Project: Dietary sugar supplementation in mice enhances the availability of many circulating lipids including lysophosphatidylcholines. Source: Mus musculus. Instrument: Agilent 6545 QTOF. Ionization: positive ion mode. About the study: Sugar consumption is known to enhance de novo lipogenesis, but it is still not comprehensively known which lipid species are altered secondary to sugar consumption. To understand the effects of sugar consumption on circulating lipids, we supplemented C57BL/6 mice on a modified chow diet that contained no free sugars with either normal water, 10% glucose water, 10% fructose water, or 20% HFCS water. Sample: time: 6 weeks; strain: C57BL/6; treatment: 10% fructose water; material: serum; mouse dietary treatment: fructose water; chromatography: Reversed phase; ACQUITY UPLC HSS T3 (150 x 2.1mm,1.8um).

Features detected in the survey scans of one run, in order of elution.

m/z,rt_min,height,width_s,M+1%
219.2,24.77,2.0e3,6,-
201.2,24.77,1.9e3,6,19
273.3,24.77,1.9e3,6,27
179.2,24.77,1.1e3,7,-
221.2,24.77,1.1e3,4,-
159.1,24.77,1.0e3,5,-
737.7,24.77,7.8e2,6,-
150.1,24.77,6.1e2,6,-
663.5,24.77,5.4e2,8,-
271.2,24.77,5.2e2,6,-
190.2,24.77,4.9e2,5,-
1303.2,24.77,3.8e2,4,-
367.3,24.77,3.7e2,5,-
287.3,24.77,2.6e3,6,25
205.2,24.77,1.4e3,6,-
245.2,24.77,1.4e3,6,-
165.2,24.77,1.3e3,6,-
738.7,24.77,6.9e2,6,-
231.2,24.77,5.3e2,7,-
255.2,24.77,4.4e2,5,-
992.9,24.77,3.9e2,3,-
230.2,24.78,4.9e2,5,-
187.1,24.79,8.8e2,6,-
1293.2,24.79,6.2e2,4,96
966.9,24.79,3.9e2,3,-
482.4,24.79,3.6e2,17,-
993.9,24.80,6.7e2,6,-
1300.2,24.82,7.4e2,6,-
994.9,24.82,4.5e2,6,-
936.6,24.84,3.6e2,18,-
1298.2,24.86,1.9e3,5,102
1272.2,24.86,8.0e2,3,93
283.3,24.87,1.5e3,42,-
692.6,24.87,4.6e2,10,-
746.7,24.87,3.9e2,3,-
860.8,24.90,3.7e2,4,-
944.9,24.91,1.4e3,7,83
1034.0,24.91,4.5e2,3,99
1003.0,24.92,1.1e3,5,58
714.6,24.92,5.6e2,13,-
923.8,24.92,5.2e2,5,67
989.0,24.92,2.6e3,5,70
1015.0,24.92,8.6e2,5,67
970.9,24.92,5.6e2,5,59
977.0,24.93,1.1e3,5,65
619.6,24.93,5.3e2,4,-
897.8,24.93,5.1e2,5,61
502.4,24.93,4.4e2,12,-
936.9,24.93,3.5e2,3,-
593.6,24.94,5.0e2,4,-
239.2,24.94,5.0e2,16,-
866.9,24.97,4.3e2,4,-
257.3,24.97,3.9e2,8,-
656.6,24.97,3.7e2,6,-
397.4,25.02,1.6e3,6,38
502.4,25.06,3.7e2,10,-
862.9,25.07,9.1e2,5,52
696.7,25.08,8.7e2,8,71
371.3,25.11,6.4e2,2,-
1031.0,25.11,5.9e2,4,52
1043.0,25.11,4.0e2,5,72
1017.0,25.12,1.5e3,5,77
972.9,25.12,6.7e2,6,81
239.2,25.12,6.3e2,4,-
946.9,25.13,2.6e3,4,60
1005.0,25.13,5.0e2,6,72
670.7,25.14,2.0e3,5,56
920.9,25.14,1.9e3,5,61
991.0,25.14,1.3e3,5,85
1195.1,25.14,8.2e2,4,105
792.6,25.14,3.8e2,51,-
161.1,25.16,5.0e2,8,-
700.4,25.18,3.5e2,4,-
482.4,25.18,3.5e2,7,-
239.2,25.21,5.5e2,9,-
213.2,25.21,5.3e2,90,-
529.4,25.26,6.0e2,27,-
429.4,25.29,8.3e2,13,-
974.9,25.30,5.8e2,5,58
788.5,25.30,3.8e2,3,-
478.4,25.31,4.0e2,33,-
482.4,25.33,3.7e2,7,-
948.9,25.33,3.6e2,3,67
239.2,25.34,4.5e2,3,-
1263.2,25.36,1.0e3,5,82
672.4,25.37,3.8e2,30,-
239.2,25.39,4.8e2,6,-
515.4,25.40,1.5e3,42,-
936.6,25.42,4.0e2,47,-
283.3,25.49,1.3e3,6,-
478.4,25.50,3.8e2,29,-
526.4,25.50,3.5e2,13,-
440.4,25.54,4.7e2,88,-
283.3,25.56,1.2e3,13,-
473.4,25.61,3.7e2,19,-
1331.2,25.62,3.7e2,4,-
836.6,25.68,3.6e2,5,-
936.6,25.81,3.4e2,8,-
515.4,25.85,1.2e3,6,-
283.3,25.86,9.5e2,3,-
502.4,25.89,5.5e2,13,-
239.2,25.90,5.7e2,44,-
283.3,25.94,1.2e3,17,-
515.4,26.08,1.3e3,10,-
526.4,26.21,3.4e2,17,-
283.3,26.23,1.1e3,7,-
515.4,26.23,1.3e3,18,-
765.6,26.25,4.5e2,99,-
478.4,26.26,3.7e2,6,-
473.4,26.27,4.1e2,46,-
792.6,26.29,3.6e2,12,-
788.5,26.35,3.7e2,2,-
283.3,26.39,8.5e2,2,-
936.6,26.41,3.5e2,16,-
515.4,26.42,1.2e3,2,-
792.6,26.45,3.9e2,10,-
370.4,26.48,1.6e3,7,25
515.4,26.49,1.4e3,10,-
283.3,26.51,1.2e3,13,-
836.6,26.52,3.8e2,3,-
765.6,26.52,3.7e2,8,-
672.4,26.53,3.5e2,11,-
864.5,26.55,3.5e2,6,-
283.3,26.67,8.3e2,3,-
283.3,26.72,8.3e2,3,-
478.4,26.76,4.6e2,31,-
936.6,26.78,3.7e2,16,-
283.3,26.79,9.9e2,5,-
515.4,26.81,1.4e3,18,-
283.3,26.81,8.7e2,5,-
526.4,26.84,4.3e2,6,-
440.4,26.86,3.9e2,15,-
369.4,26.86,3.4e2,9,-
473.4,26.89,4.5e2,18,-
283.3,26.91,9.2e2,3,-
